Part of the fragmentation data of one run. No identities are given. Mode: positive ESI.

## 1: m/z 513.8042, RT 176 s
mz=87.0379 int=12
mz=89.0542 int=38
mz=102.0632 int=46
mz=131.0643 int=22
mz=133.0819 int=77
mz=134.0863 int=15
mz=155.0960 int=21
mz=166.0838 int=14
mz=177.1111 int=79
mz=178.1118 int=16
mz=181.0500 int=17
mz=183.0809 int=12
mz=210.1140 int=14
mz=219.1212 int=25
mz=221.1346 int=17
mz=230.0697 int=33
mz=233.0774 int=55
mz=238.9987 int=16
mz=243.1469 int=13
mz=265.1689 int=15
mz=276.1551 int=20
mz=283.0239 int=88
mz=300.9926 int=100
mz=301.0771 int=17
mz=301.9956 int=52
mz=302.9868 int=30
mz=303.1170 int=29
mz=305.1275 int=20
mz=307.1203 int=19
mz=307.1530 int=21
mz=319.0736 int=14
mz=354.1748 int=14
mz=358.1391 int=14
mz=410.1957 int=14
mz=470.0979 int=16
mz=512.2480 int=29

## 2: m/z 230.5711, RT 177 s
mz=105.0293 int=100
mz=106.0319 int=9
mz=145.0142 int=6
mz=149.0573 int=22
mz=150.0605 int=11
mz=160.9882 int=12
mz=163.0258 int=16
mz=178.9990 int=22
mz=181.0354 int=12
mz=197.0104 int=33
mz=207.0535 int=22
mz=215.0215 int=30
mz=225.0637 int=16

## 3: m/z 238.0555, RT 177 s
mz=105.0296 int=99
mz=105.0685 int=6
mz=106.0313 int=13
mz=107.0774 int=4
mz=109.9993 int=5
mz=124.9830 int=4
mz=145.0975 int=4
mz=149.0559 int=100
mz=150.0622 int=11
mz=154.9763 int=3
mz=155.9833 int=4
mz=161.0889 int=4
mz=163.0316 int=3
mz=163.0740 int=8
mz=177.1262 int=5
mz=179.0999 int=5
mz=180.9748 int=4
mz=182.9700 int=3
mz=186.9656 int=4
mz=194.9772 int=13
mz=195.9742 int=4
mz=196.9485 int=4
mz=198.9887 int=4
mz=200.9839 int=15
mz=201.9954 int=5
mz=202.0197 int=3
mz=207.9573 int=4
mz=211.0921 int=3
mz=212.9844 int=20
mz=214.9805 int=8
mz=220.9848 int=8
mz=221.9911 int=3
mz=229.0930 int=7
mz=230.9926 int=3
mz=232.9957 int=4

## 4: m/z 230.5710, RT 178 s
mz=105.0297 int=100
mz=106.0325 int=14
mz=149.0568 int=20
mz=150.0584 int=14
mz=160.9871 int=14
mz=163.0248 int=21
mz=167.1081 int=3
mz=179.0000 int=21
mz=179.9980 int=3
mz=181.0349 int=9
mz=197.0111 int=36
mz=202.0126 int=3
mz=207.0508 int=17
mz=208.0555 int=3
mz=215.0217 int=35
mz=225.0641 int=20

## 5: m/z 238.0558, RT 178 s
mz=83.0475 int=9
mz=105.0278 int=100
mz=106.0265 int=8
mz=109.0240 int=9
mz=110.0963 int=9
mz=121.0959 int=14
mz=123.0773 int=8
mz=139.1105 int=7
mz=143.0325 int=14
mz=146.9699 int=10
mz=149.0568 int=26
mz=149.0948 int=9
mz=150.0665 int=6
mz=161.0563 int=7
mz=163.0730 int=13
mz=167.0970 int=11
mz=169.9068 int=10
mz=181.0329 int=8
mz=182.9716 int=9
mz=200.9774 int=20
mz=211.1003 int=9
mz=212.9866 int=17
mz=215.0254 int=8
mz=218.0890 int=9
mz=219.0759 int=12
mz=219.1382 int=8
mz=220.9929 int=6
mz=221.1049 int=21
mz=230.1014 int=10
mz=234.9800 int=7

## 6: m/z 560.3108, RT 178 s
mz=83.0443 int=1
mz=89.0574 int=6
mz=124.0778 int=3
mz=133.0829 int=9
mz=146.0905 int=3
mz=155.0971 int=6
mz=166.0855 int=3
mz=167.1050 int=1
mz=177.1105 int=7
mz=199.1227 int=7
mz=221.1387 int=2
mz=233.0827 int=4
mz=254.1463 int=2
mz=262.1276 int=2
mz=347.1429 int=1
mz=349.1262 int=3
mz=349.1639 int=6
mz=351.1367 int=2
mz=351.1801 int=3
mz=351.2146 int=1
mz=353.1561 int=1
mz=359.1014 int=1
mz=365.0252 int=5
mz=386.1889 int=2
mz=408.2453 int=1
mz=440.0713 int=2
mz=454.0060 int=1
mz=499.3817 int=1
mz=501.2048 int=2
mz=549.2991 int=2
mz=549.8110 int=2
mz=550.3297 int=1
mz=557.3043 int=4
mz=557.8030 int=2
mz=558.3353 int=4
mz=560.3106 int=100

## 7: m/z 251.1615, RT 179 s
mz=82.0677 int=5
mz=95.0260 int=5
mz=127.9482 int=4
mz=145.0978 int=5
mz=162.0920 int=9
mz=171.0438 int=6
mz=175.0071 int=6
mz=197.0108 int=5
mz=206.0846 int=8
mz=211.1054 int=7
mz=229.0710 int=4
mz=235.1334 int=11
mz=247.0862 int=4
mz=251.1622 int=100

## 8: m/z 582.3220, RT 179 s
mz=89.0556 int=2
mz=102.0648 int=1
mz=133.0832 int=3
mz=144.0802 int=1
mz=177.1107 int=3
mz=188.1034 int=6
mz=193.0903 int=1
mz=199.1245 int=3
mz=210.1164 int=2
mz=221.1344 int=2
mz=232.1256 int=2
mz=267.1552 int=2
mz=286.1219 int=1
mz=337.1028 int=6
mz=338.1020 int=1
mz=351.1740 int=1
mz=365.1393 int=2
mz=365.2270 int=1
mz=367.1677 int=1
mz=395.1183 int=1
mz=411.1143 int=1
mz=415.1311 int=1
mz=421.1562 int=3
mz=434.8543 int=1
mz=435.5311 int=1
mz=476.1358 int=1
mz=567.2949 int=1
mz=571.3236 int=3
mz=572.3357 int=2
mz=572.3780 int=1
mz=577.3248 int=1
mz=579.2339 int=1
mz=579.3133 int=5
mz=579.8433 int=7
mz=580.3424 int=5
mz=582.3223 int=100

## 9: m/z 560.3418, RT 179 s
mz=87.0372 int=19
mz=89.0521 int=30
mz=90.0595 int=19
mz=124.0779 int=23
mz=133.0819 int=80
mz=142.0868 int=13
mz=155.0947 int=30
mz=163.0795 int=13
mz=166.0893 int=23
mz=168.1135 int=12
mz=172.0940 int=12
mz=173.1012 int=12
mz=177.1111 int=68
mz=178.1045 int=15
mz=188.0995 int=10
mz=190.1045 int=10
mz=199.1249 int=38
mz=207.1042 int=15
mz=221.1388 int=41
mz=229.0736 int=17
mz=243.1482 int=17
mz=247.0504 int=11
mz=308.1473 int=14
mz=337.1042 int=100
mz=338.1042 int=30
mz=347.1632 int=15
mz=349.1935 int=11
mz=351.1732 int=29
mz=351.2111 int=24
mz=365.0248 int=13
mz=383.1834 int=13
mz=387.1677 int=11
mz=417.0945 int=13
mz=461.6520 int=11
mz=511.3171 int=14
mz=557.3021 int=17

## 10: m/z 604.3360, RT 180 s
mz=89.0546 int=2
mz=97.0571 int=1
mz=101.0550 int=1
mz=125.0943 int=1
mz=131.0840 int=2
mz=133.0831 int=5
mz=166.0880 int=2
mz=177.1124 int=3
mz=188.1005 int=4
mz=210.1083 int=2
mz=249.0638 int=1
mz=276.1523 int=1
mz=285.1299 int=1
mz=291.1554 int=2
mz=293.1747 int=2
mz=294.1799 int=1
mz=295.1568 int=1
mz=298.1672 int=2
mz=305.1360 int=2
mz=335.1864 int=2
mz=337.1080 int=4
mz=353.2089 int=1
mz=365.1398 int=3
mz=423.1231 int=1
mz=435.1420 int=2
mz=444.0606 int=1
mz=489.6691 int=1
mz=560.1612 int=2
mz=593.3478 int=3
mz=601.3245 int=7
mz=601.8260 int=6
mz=601.8575 int=7
mz=602.3306 int=3
mz=602.4053 int=1
mz=602.8295 int=2
mz=604.3358 int=100

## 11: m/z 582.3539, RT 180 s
mz=89.0545 int=80
mz=102.0629 int=21
mz=117.0844 int=11
mz=124.0736 int=17
mz=133.0814 int=100
mz=155.0950 int=19
mz=166.0871 int=9
mz=168.1037 int=14
mz=177.0876 int=13
mz=177.1087 int=73
mz=188.1022 int=11
mz=190.1192 int=9
mz=199.1238 int=56
mz=200.1273 int=10
mz=221.1348 int=27
mz=222.1373 int=10
mz=232.1297 int=11
mz=233.0856 int=10
mz=234.1489 int=9
mz=243.1514 int=12
mz=298.0104 int=8
mz=309.1907 int=10
mz=337.0944 int=18
mz=341.0440 int=10
mz=353.2240 int=15
mz=357.1374 int=9
mz=365.1477 int=12
mz=370.9829 int=8
mz=373.1636 int=9
mz=378.1042 int=9
mz=392.2006 int=10
mz=438.2652 int=8
mz=504.6582 int=8
mz=579.3066 int=32
mz=580.3094 int=20
mz=580.3421 int=15

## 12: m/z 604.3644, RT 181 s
mz=89.0557 int=100
mz=133.0829 int=75
mz=134.0835 int=17
mz=135.0761 int=13
mz=164.0959 int=10
mz=166.0905 int=18
mz=177.1121 int=91
mz=190.1255 int=10
mz=199.1261 int=47
mz=212.9574 int=10
mz=215.1213 int=10
mz=221.1353 int=27
mz=228.1380 int=10
mz=237.1206 int=10
mz=239.1499 int=12
mz=261.1143 int=15
mz=265.1679 int=36
mz=277.1082 int=22
mz=287.1593 int=15
mz=291.1570 int=16
mz=292.1878 int=10
mz=309.1688 int=11
mz=337.1125 int=14
mz=351.1891 int=13
mz=358.1542 int=10
mz=365.1374 int=27
mz=366.1374 int=14
mz=409.0600 int=14
mz=459.2932 int=13
mz=493.7792 int=14
mz=525.0959 int=14
mz=566.3528 int=12
mz=601.8260 int=19
mz=601.8804 int=16
mz=602.2856 int=16
mz=602.3262 int=15

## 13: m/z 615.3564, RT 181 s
mz=89.0539 int=100
mz=133.0455 int=32
mz=133.0807 int=93
mz=144.0715 int=39
mz=151.0667 int=25
mz=166.0887 int=55
mz=173.0579 int=19
mz=177.1111 int=94
mz=181.0528 int=26
mz=188.1002 int=38
mz=193.0850 int=52
mz=221.1369 int=36
mz=232.1271 int=56
mz=276.1525 int=31
mz=277.1084 int=65
mz=277.1582 int=19
mz=305.1362 int=47
mz=317.6934 int=19
mz=335.1910 int=36
mz=337.1058 int=52
mz=342.7083 int=23
mz=346.2534 int=22
mz=349.1790 int=24
mz=349.2063 int=20
mz=359.1810 int=19
mz=365.1339 int=22
mz=463.5576 int=19
mz=481.3277 int=35
mz=571.8371 int=22
mz=595.3785 int=24
mz=607.3644 int=19
mz=612.3025 int=36
mz=612.3415 int=22
mz=612.8118 int=20
mz=613.2543 int=34
mz=613.3372 int=26

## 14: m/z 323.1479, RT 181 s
mz=95.0453 int=12
mz=107.0446 int=8
mz=108.0484 int=7
mz=121.0677 int=12
mz=123.0354 int=8
mz=131.0524 int=12
mz=133.0985 int=14
mz=135.0022 int=7
mz=150.0938 int=7
mz=153.1203 int=13
mz=163.1098 int=11
mz=165.0547 int=14
mz=187.1079 int=11
mz=201.0656 int=6
mz=205.0885 int=7
mz=207.0999 int=7
mz=209.0829 int=7
mz=211.1114 int=9
mz=213.1208 int=7
mz=234.9973 int=10
mz=238.1032 int=9
mz=239.0592 int=6
mz=242.0835 int=8
mz=261.1151 int=6
mz=265.0590 int=16
mz=265.1029 int=7
mz=276.0965 int=13
mz=276.1634 int=7
mz=277.1011 int=7
mz=288.1915 int=10
mz=290.1320 int=9
mz=307.1592 int=7
mz=307.1796 int=13
mz=321.1642 int=27
mz=321.2194 int=7
mz=323.1481 int=100

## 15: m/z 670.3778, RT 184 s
mz=89.0571 int=12
mz=121.0626 int=7
mz=124.0763 int=8
mz=133.0826 int=46
mz=139.0360 int=6
mz=139.0856 int=7
mz=151.0638 int=9
mz=152.0821 int=7
mz=161.1135 int=8
mz=177.1134 int=14
mz=185.0690 int=6
mz=186.1061 int=7
mz=199.1242 int=9
mz=199.8053 int=7
mz=203.0825 int=6
mz=205.1437 int=6
mz=208.1199 int=6
mz=221.1346 int=19
mz=265.1621 int=6
mz=327.2090 int=8
mz=329.7053 int=6
mz=331.1889 int=6
mz=337.1101 int=11
mz=356.1592 int=6
mz=375.0341 int=7
mz=387.1122 int=8
mz=413.7383 int=7
mz=461.9058 int=7
mz=469.1316 int=6
mz=501.2490 int=6
mz=529.3163 int=6
mz=533.7790 int=7
mz=667.3719 int=8
mz=667.8951 int=12
mz=668.3969 int=11
mz=670.3725 int=100

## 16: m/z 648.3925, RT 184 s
mz=133.0816 int=4
mz=177.1099 int=6
mz=221.1394 int=4
mz=337.1055 int=100
mz=338.1066 int=21

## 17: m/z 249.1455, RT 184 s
mz=106.0310 int=2
mz=129.0517 int=1
mz=138.1004 int=2
mz=139.0624 int=1
mz=144.1069 int=2
mz=159.0284 int=2
mz=161.0097 int=2
mz=163.1051 int=2
mz=172.9909 int=2
mz=173.0449 int=2
mz=174.9987 int=2
mz=175.0655 int=2
mz=177.0736 int=2
mz=191.0971 int=2
mz=204.1336 int=2
mz=209.0738 int=2
mz=211.0063 int=2
mz=214.1292 int=2
mz=215.0249 int=2
mz=218.0474 int=2
mz=231.0529 int=2
mz=233.1987 int=2
mz=241.0169 int=1
mz=249.1448 int=100

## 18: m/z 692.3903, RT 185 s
mz=87.0376 int=16
mz=89.0530 int=12
mz=119.0827 int=11
mz=128.0544 int=11
mz=133.0861 int=34
mz=157.0823 int=9
mz=177.1119 int=16
mz=205.1300 int=9
mz=221.1412 int=24
mz=235.1321 int=9
mz=237.1490 int=11
mz=258.0208 int=9
mz=275.1795 int=10
mz=282.1394 int=10
mz=307.1491 int=9
mz=335.7057 int=12
mz=349.1985 int=10
mz=365.1439 int=15
mz=375.1754 int=15
mz=377.7182 int=9
mz=379.1978 int=9
mz=397.1409 int=9
mz=468.2753 int=11
mz=471.2247 int=9
mz=502.4848 int=11
mz=537.8130 int=11
mz=555.6266 int=13
mz=557.2222 int=17
mz=602.6898 int=10
mz=621.1070 int=11
mz=648.6237 int=12
mz=648.8615 int=9
mz=658.1530 int=9
mz=689.3074 int=11
mz=689.9221 int=10
mz=692.3875 int=100

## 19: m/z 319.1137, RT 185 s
mz=100.0439 int=4
mz=105.0257 int=5
mz=123.0406 int=6
mz=132.9796 int=4
mz=141.0537 int=6
mz=146.0537 int=4
mz=148.0714 int=5
mz=149.0539 int=9
mz=150.0538 int=9
mz=163.0747 int=6
mz=171.1001 int=4
mz=177.1225 int=6
mz=187.1351 int=6
mz=189.0003 int=5
mz=193.0486 int=5
mz=203.1459 int=4
mz=205.0363 int=4
mz=219.0624 int=6
mz=228.0837 int=5
mz=228.1572 int=4
mz=233.1109 int=4
mz=236.1171 int=5
mz=244.0041 int=5
mz=248.0913 int=6
mz=251.0756 int=5
mz=256.1008 int=5
mz=259.0742 int=5
mz=259.1337 int=4
mz=260.9442 int=4
mz=261.1002 int=24
mz=267.2005 int=4
mz=282.1318 int=4
mz=295.0360 int=5
mz=299.0640 int=6
mz=302.1519 int=5
mz=319.1169 int=100

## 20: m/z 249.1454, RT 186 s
mz=81.0645 int=7
mz=119.0811 int=7
mz=121.0976 int=7
mz=142.1256 int=7
mz=163.0749 int=8
mz=174.9722 int=11
mz=178.9989 int=9
mz=187.1264 int=8
mz=187.1587 int=9
mz=188.0861 int=9
mz=216.0483 int=9
mz=225.0777 int=5
mz=226.0246 int=12
mz=228.1292 int=9
mz=230.0762 int=10
mz=234.1115 int=7
mz=237.0260 int=8
mz=237.1119 int=7
mz=249.1446 int=100

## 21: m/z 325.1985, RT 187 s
mz=81.0653 int=5
mz=99.0418 int=5
mz=111.0777 int=5
mz=113.0568 int=5
mz=125.0915 int=5
mz=136.9929 int=5
mz=149.0137 int=6
mz=151.0600 int=6
mz=156.1008 int=6
mz=156.9533 int=6
mz=167.1020 int=9
mz=172.0652 int=8
mz=177.0842 int=5
mz=178.1209 int=5
mz=189.0947 int=8
mz=191.1014 int=5
mz=193.0838 int=5
mz=201.1634 int=5
mz=203.1427 int=6
mz=209.1043 int=6
mz=221.1185 int=24
mz=239.0228 int=5
mz=244.0837 int=6
mz=255.1787 int=9
mz=265.1414 int=7
mz=267.0490 int=5
mz=270.1823 int=8
mz=274.0688 int=5
mz=279.2178 int=8
mz=288.1799 int=6
mz=289.2115 int=5
mz=306.1896 int=5
mz=307.1798 int=6
mz=313.1022 int=7
mz=323.1823 int=23
mz=325.1978 int=100

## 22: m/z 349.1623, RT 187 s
mz=97.0266 int=4
mz=107.0403 int=5
mz=107.0893 int=5
mz=119.0737 int=7
mz=123.0783 int=4
mz=150.0567 int=6
mz=157.0838 int=5
mz=167.0691 int=5
mz=167.1008 int=7
mz=174.1033 int=6
mz=183.0940 int=4
mz=202.0656 int=4
mz=202.1077 int=5
mz=207.0989 int=4
mz=229.0624 int=4
mz=241.0833 int=5
mz=251.0668 int=4
mz=251.1185 int=6
mz=261.1078 int=5
mz=261.1551 int=4
mz=276.0549 int=6
mz=277.0886 int=4
mz=280.1258 int=4
mz=286.8170 int=5
mz=293.2123 int=4
mz=298.1686 int=4
mz=302.0726 int=5
mz=302.1961 int=4
mz=303.1141 int=5
mz=307.1690 int=7
mz=315.1181 int=5
mz=333.2012 int=4
mz=333.2310 int=4
mz=347.1526 int=7
mz=347.1793 int=14
mz=349.1617 int=100

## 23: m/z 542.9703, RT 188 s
mz=89.0573 int=16
mz=133.0822 int=10
mz=144.0785 int=8
mz=150.0987 int=7
mz=151.0872 int=7
mz=166.0891 int=15
mz=168.0973 int=12
mz=177.1083 int=10
mz=188.1036 int=10
mz=191.0577 int=7
mz=199.1223 int=7
mz=226.1439 int=7
mz=233.0746 int=11
mz=233.1101 int=7
mz=277.1806 int=7
mz=323.1118 int=7
mz=327.1487 int=11
mz=335.1035 int=7
mz=337.1057 int=100
mz=338.1039 int=10
mz=356.1147 int=7
mz=386.2044 int=7
mz=410.4849 int=8
mz=414.1019 int=7
mz=415.2321 int=7
mz=435.1668 int=7
mz=440.1386 int=7
mz=447.3137 int=8
mz=457.1319 int=8
mz=525.1900 int=8
mz=539.3227 int=7
mz=540.6282 int=21
mz=541.1918 int=12
mz=541.2466 int=8
mz=541.2908 int=10
mz=542.9677 int=40

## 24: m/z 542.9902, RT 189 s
mz=87.0382 int=16
mz=123.0374 int=8
mz=124.0788 int=9
mz=133.0833 int=14
mz=141.1020 int=12
mz=175.0684 int=8
mz=177.1099 int=9
mz=193.0847 int=9
mz=195.0882 int=8
mz=199.1270 int=9
mz=206.0918 int=8
mz=213.9683 int=9
mz=232.1320 int=12
mz=233.0782 int=42
mz=255.1308 int=10
mz=267.1521 int=8
mz=281.0843 int=8
mz=284.0188 int=16
mz=285.0296 int=12
mz=287.0870 int=9
mz=297.1697 int=13
mz=319.1148 int=13
mz=327.1427 int=12
mz=332.0772 int=9
mz=337.1030 int=100
mz=337.1440 int=8
mz=350.1980 int=8
mz=369.1172 int=8
mz=371.0611 int=12
mz=414.1608 int=8
mz=424.9853 int=8
mz=488.0992 int=8
mz=540.1932 int=12
mz=540.2776 int=9
mz=540.6239 int=16
mz=540.9647 int=9

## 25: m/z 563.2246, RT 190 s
mz=80.0438 int=5
mz=89.0549 int=25
mz=117.0857 int=5
mz=124.0765 int=8
mz=127.0828 int=5
mz=134.0785 int=4
mz=137.0535 int=4
mz=144.0797 int=4
mz=165.1183 int=5
mz=177.1092 int=10
mz=186.0865 int=5
mz=187.1163 int=4
mz=212.1360 int=4
mz=222.1475 int=5
mz=227.1035 int=5
mz=249.1050 int=14
mz=249.1385 int=6
mz=250.1205 int=4
mz=273.7825 int=4
mz=282.0861 int=5
mz=335.1281 int=6
mz=335.1712 int=4
mz=337.0605 int=5
mz=337.1054 int=100
mz=338.1026 int=17
mz=339.1172 int=7
mz=346.1407 int=5
mz=351.1738 int=8
mz=392.2253 int=4
mz=425.8099 int=6
mz=457.1910 int=4
mz=518.3550 int=5
mz=529.7130 int=5
mz=560.3047 int=5
mz=561.2842 int=4
mz=561.3558 int=5

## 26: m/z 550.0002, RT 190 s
mz=87.0378 int=4
mz=124.0759 int=4
mz=133.0855 int=5
mz=177.1118 int=6
mz=233.0773 int=24
mz=337.1046 int=100
mz=338.1081 int=29
mz=339.0914 int=3
mz=461.9877 int=3
mz=547.2532 int=4
mz=547.3132 int=3

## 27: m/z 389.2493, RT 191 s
mz=97.0658 int=3
mz=149.0927 int=3
mz=155.1115 int=6
mz=191.1066 int=4
mz=193.1187 int=3
mz=203.0726 int=4
mz=203.1072 int=4
mz=203.1236 int=4
mz=206.0862 int=4
mz=207.0567 int=4
mz=207.1755 int=4
mz=211.0767 int=5
mz=213.0864 int=5
mz=233.1182 int=3
mz=245.1076 int=6
mz=247.0952 int=3
mz=257.0515 int=4
mz=264.0577 int=3
mz=264.0902 int=3
mz=265.1811 int=4
mz=282.0855 int=4
mz=283.0149 int=4
mz=309.2403 int=3
mz=314.2053 int=3
mz=320.0988 int=7
mz=321.0611 int=4
mz=325.0982 int=5
mz=333.1696 int=4
mz=337.6675 int=3
mz=341.0460 int=4
mz=347.1440 int=3
mz=356.2767 int=3
mz=387.1627 int=12
mz=387.2082 int=4
mz=387.2355 int=6
mz=389.2517 int=100

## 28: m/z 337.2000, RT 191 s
mz=121.0228 int=7
mz=123.0392 int=5
mz=145.0641 int=5
mz=147.0757 int=5
mz=164.9813 int=5
mz=167.0830 int=5
mz=179.0508 int=6
mz=199.0818 int=6
mz=219.1207 int=5
mz=221.0967 int=5
mz=230.0693 int=6
mz=247.1267 int=5
mz=249.1098 int=5
mz=261.2088 int=6
mz=291.0497 int=6
mz=294.0720 int=6
mz=297.0462 int=5
mz=311.6836 int=5
mz=318.6925 int=6
mz=320.1883 int=6
mz=335.1767 int=46
mz=337.1969 int=100

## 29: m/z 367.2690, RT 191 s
mz=99.0315 int=3
mz=243.0969 int=6
mz=243.1494 int=4
mz=244.1194 int=3
mz=275.2024 int=4
mz=364.1028 int=3
mz=365.0667 int=6
mz=365.1368 int=100
mz=365.2015 int=30

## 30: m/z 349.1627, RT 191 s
mz=105.0292 int=2
mz=112.9895 int=2
mz=133.0979 int=2
mz=141.1033 int=2
mz=142.0812 int=2
mz=144.1018 int=3
mz=147.1069 int=2
mz=161.0080 int=2
mz=162.1012 int=2
mz=165.0972 int=3
mz=170.1198 int=2
mz=177.0968 int=2
mz=201.0780 int=2
mz=202.1010 int=2
mz=221.1507 int=2
mz=222.0723 int=2
mz=233.0784 int=4
mz=243.1007 int=2
mz=246.0971 int=3
mz=253.9931 int=2
mz=256.1038 int=2
mz=267.7809 int=2
mz=269.0911 int=2
mz=275.0708 int=2
mz=284.1153 int=2
mz=291.1130 int=2
mz=303.0882 int=3
mz=321.0956 int=2
mz=324.1504 int=2
mz=331.1641 int=2
mz=331.2020 int=2
mz=333.0938 int=2
mz=334.2465 int=2
mz=341.1806 int=2
mz=347.1848 int=12
mz=349.1622 int=100

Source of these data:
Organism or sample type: Homo sapiens
Mass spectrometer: maXis
Study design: Pilot drug metabolism study in healthy human volunteers who received drugs used for CYP phenotype measurement. Urine, fecal and skin samples were collected and analysed by LC-MS, with blood samples at timed points after dosing.
Sample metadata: clinical group: healthy; material: skin
Project: DrugMetabolism
Keywords: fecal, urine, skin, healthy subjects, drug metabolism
